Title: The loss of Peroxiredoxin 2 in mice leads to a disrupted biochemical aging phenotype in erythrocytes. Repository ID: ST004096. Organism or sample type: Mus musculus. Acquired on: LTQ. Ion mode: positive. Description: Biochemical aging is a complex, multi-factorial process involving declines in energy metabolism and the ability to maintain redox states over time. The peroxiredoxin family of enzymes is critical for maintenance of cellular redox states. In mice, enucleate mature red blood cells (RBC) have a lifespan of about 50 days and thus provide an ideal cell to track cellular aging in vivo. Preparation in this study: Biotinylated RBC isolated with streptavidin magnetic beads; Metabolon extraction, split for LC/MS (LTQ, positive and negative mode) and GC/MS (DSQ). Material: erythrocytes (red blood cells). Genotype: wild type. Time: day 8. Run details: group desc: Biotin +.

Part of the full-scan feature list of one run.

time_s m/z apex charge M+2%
237 321.0 6.9e4 1 -
237 303.2 6.3e4 - -
237 304.1 3.2e4 - -
237 300.2 3.2e4 - -
237 386.2 1.8e4 - -
237 402.2 1.8e4 - -
237 404.1 1.6e4 - -
237 327.2 1.6e4 - -
237 627.0 1.5e4 1 -
237 626.0 1.4e4 - -
237 719.0 1.4e4 - -
237 387.2 1.4e4 - -
237 407.3 1.3e4 - -
237 422.1 1.3e4 - -
237 414.0 1.2e4 - -
237 399.3 1.0e4 - -
238 411.6 7.1e4 - -
238 410.2 4.3e4 - -
238 323.3 3.0e4 - -
238 317.3 2.5e4 - -
238 625.0 1.9e4 - -
238 602.9 1.3e4 - -
238 400.3 1.3e4 - -
238 221.9 5.4e4 - -
238 227.1 4.1e4 - -
238 511.4 2.4e4 - -
239 190.1 6.7e4 - -
239 471.1 3.9e4 1 15
239 337.1 1.9e4 - -
239 411.1 6.5e4 - -
239 335.2 1.5e4 - -
239 366.5 1.3e4 - -
240 247.2 2.2e4 - -
240 393.1 1.2e4 - -
240 522.7 1.1e4 - -
241 104.2 5.9e4 - -
241 229.1 4.4e4 - -
241 810.4 4.1e4 - -
241 233.3 3.7e4 - -
241 333.0 2.7e4 - -
